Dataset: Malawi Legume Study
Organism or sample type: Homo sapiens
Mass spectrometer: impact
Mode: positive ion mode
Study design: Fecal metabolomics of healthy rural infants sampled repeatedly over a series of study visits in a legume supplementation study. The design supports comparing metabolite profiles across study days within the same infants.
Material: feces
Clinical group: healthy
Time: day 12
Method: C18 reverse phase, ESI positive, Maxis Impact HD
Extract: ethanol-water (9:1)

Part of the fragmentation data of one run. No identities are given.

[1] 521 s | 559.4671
131.084, 59; 166.104, 67; 184.069, 59; 184.892, 85; 190.953, 63; 215.145, 81; 233.158, 61; 244.156, 61; 254.097, 59; 357.435, 59; 391.265, 93; 488.788, 71; 556.388, 61; 559.471, 999

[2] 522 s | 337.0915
93.069, 280; 114.090, 403; 152.014, 999; 169.035, 333; 201.119, 368; 218.901, 333; 250.890, 315; 254.239, 420; 270.316, 351; 275.132, 315; 297.078, 456; 309.215, 315; 335.186, 526

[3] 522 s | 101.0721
76.932, 40; 83.086, 87; 98.011, 69; 101.071, 999

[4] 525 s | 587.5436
82.942, 41; 117.088, 47; 186.120, 119; 211.072, 47; 285.122, 41; 416.938, 42; 438.974, 42; 472.877, 39; 490.804, 41; 545.861, 52; 566.569, 42; 570.839, 41; 585.410, 58; 587.547, 999

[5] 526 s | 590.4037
137.166, 66; 236.237, 250; 264.231, 64; 264.270, 993; 265.267, 82; 282.280, 153; 284.816, 64; 352.794, 61; 384.706, 71; 576.576, 469; 587.493, 74; 587.547, 999; 588.544, 340; 590.404, 671

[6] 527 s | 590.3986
215.148, 71; 236.236, 253; 247.830, 93; 254.248, 130; 264.271, 555; 265.268, 95; 282.278, 58; 558.563, 124; 576.508, 86; 576.575, 503; 587.547, 999; 588.385, 115; 588.556, 492; 590.404, 772

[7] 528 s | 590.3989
117.092, 63; 184.889, 48; 215.144, 48; 236.238, 355; 252.270, 77; 264.266, 532; 265.270, 64; 282.279, 62; 576.573, 464; 577.577, 51; 587.482, 91; 587.548, 915; 588.553, 524; 590.401, 999

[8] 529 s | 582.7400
90.976, 683; 117.092, 999; 186.123, 539; 205.195, 316; 236.239, 309; 265.257, 309; 273.123, 295; 284.289, 367; 297.281, 323; 298.284, 302; 467.765, 316; 495.830, 309; 564.578, 568; 565.576, 374

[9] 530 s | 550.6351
90.980, 17; 162.909, 17; 174.079, 20; 209.107, 19; 226.954, 19; 241.060, 18; 244.914, 18; 296.324, 25; 298.339, 57; 371.160, 18; 395.015, 18; 466.116, 19; 548.397, 26; 550.629, 999

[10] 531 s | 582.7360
99.068, 351; 117.090, 555; 184.888, 398; 215.144, 444; 244.169, 462; 254.117, 342; 256.268, 407; 265.257, 509; 279.264, 379; 283.263, 999; 297.124, 481; 297.281, 509; 302.321, 370; 561.353, 435

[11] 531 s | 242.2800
85.099, 999; 116.973, 749; 122.106, 687; 129.983, 843; 159.054, 687; 173.085, 875; 218.988, 531; 226.105, 749

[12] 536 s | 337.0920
95.085, 875; 122.083, 843; 123.078, 905; 125.132, 781; 131.003, 999; 132.978, 593; 190.897, 593; 209.077, 624; 220.138, 687; 237.148, 750; 257.267, 718; 269.050, 656; 291.143, 875; 319.278, 687

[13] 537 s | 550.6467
149.132, 242; 153.165, 242; 190.914, 340; 213.109, 227; 216.925, 272; 223.967, 272; 226.946, 235; 250.250, 393; 298.346, 999; 299.347, 628; 321.172, 257; 546.179, 257; 547.376, 250; 548.617, 242

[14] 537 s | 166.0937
84.042, 98; 107.062, 63; 124.086, 998; 125.071, 142; 127.052, 30; 148.099, 45; 149.085, 41; 166.097, 999

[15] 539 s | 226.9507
90.977, 999; 111.073, 110; 119.972, 62; 122.059, 92; 145.951, 58; 158.965, 325; 161.968, 79; 182.187, 58; 182.881, 82; 186.100, 96

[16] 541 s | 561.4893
158.965, 142; 185.889, 115; 192.239, 124; 226.950, 142; 281.297, 209; 282.198, 109; 282.280, 999; 299.308, 227; 310.308, 866; 327.340, 130; 515.320, 106; 542.495, 251; 559.381, 445; 559.514, 781

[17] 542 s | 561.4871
93.075, 77; 184.888, 79; 226.956, 75; 264.257, 102; 281.292, 92; 282.284, 574; 309.327, 191; 310.311, 535; 311.316, 83; 327.335, 124; 559.362, 268; 559.416, 88; 559.522, 517; 561.483, 999

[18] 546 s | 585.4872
115.073, 308; 127.105, 207; 147.082, 251; 175.142, 201; 242.286, 182; 242.860, 189; 252.880, 333; 265.250, 264; 311.312, 176; 406.035, 214; 475.305, 176; 582.372, 264; 583.391, 264; 585.481, 999

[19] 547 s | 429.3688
90.976, 119; 111.116, 41; 147.114, 44; 150.101, 33; 165.091, 400; 166.091, 81; 190.902, 63; 219.139, 103; 226.948, 158; 243.205, 35; 414.304, 60; 427.257, 44; 427.300, 218; 429.375, 999

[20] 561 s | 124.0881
82.067, 6; 83.062, 12; 84.046, 6; 124.087, 999

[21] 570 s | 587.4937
95.084, 16; 97.099, 21; 123.120, 16; 135.114, 28; 149.134, 21; 177.170, 19; 247.244, 31; 265.252, 69; 283.259, 16; 305.243, 39; 311.293, 322; 585.453, 19; 585.490, 19; 587.500, 999

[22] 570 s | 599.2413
124.085, 466; 144.921, 483; 184.886, 999; 192.131, 599; 230.896, 599; 233.911, 466; 531.249, 500; 532.249, 450; 549.268, 500; 550.217, 516; 557.275, 583; 596.403, 782; 597.483, 516; 597.590, 733

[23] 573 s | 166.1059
84.046, 46; 124.086, 999; 125.071, 130; 126.128, 21; 138.100, 34; 148.080, 61; 149.078, 44; 150.111, 26

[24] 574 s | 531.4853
90.976, 130; 149.136, 99; 156.096, 78; 158.960, 346; 190.891, 73; 226.950, 363; 231.060, 66; 295.886, 68; 326.997, 61; 371.213, 78; 426.939, 66; 491.002, 68; 495.210, 64; 531.486, 999

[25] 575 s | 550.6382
76.029, 95; 101.070, 98; 175.112, 102; 181.093, 98; 216.920, 106; 296.335, 171; 298.348, 999; 299.340, 171; 333.264, 124; 381.239, 95; 410.852, 95; 523.486, 95; 547.483, 124; 548.282, 102

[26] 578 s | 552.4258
216.919, 21; 298.347, 125; 485.271, 21; 550.627, 999

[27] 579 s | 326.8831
90.977, 999; 105.013, 42; 108.989, 45; 123.027, 47; 143.000, 45; 158.964, 395; 190.900, 78; 191.017, 74; 197.081, 52; 237.113, 53; 240.066, 44; 279.904, 96; 282.279, 57; 325.135, 45

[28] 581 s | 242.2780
74.936, 361; 85.101, 999; 87.977, 595; 106.948, 425; 162.101, 638; 172.983, 404; 203.092, 787; 210.878, 340; 226.112, 340; 226.136, 532

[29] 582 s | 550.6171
88.045, 90; 90.979, 90; 175.147, 94; 227.947, 104; 265.255, 107; 296.325, 188; 298.345, 999; 299.348, 137; 353.733, 111; 368.937, 134; 421.028, 87; 547.322, 127; 548.345, 154; 548.547, 101

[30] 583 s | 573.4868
87.976, 80; 101.069, 74; 237.110, 66; 270.985, 74; 275.282, 68; 295.890, 77; 339.995, 97; 383.068, 77; 490.974, 80; 517.395, 74; 527.369, 80; 532.345, 74; 571.043, 94; 573.487, 999
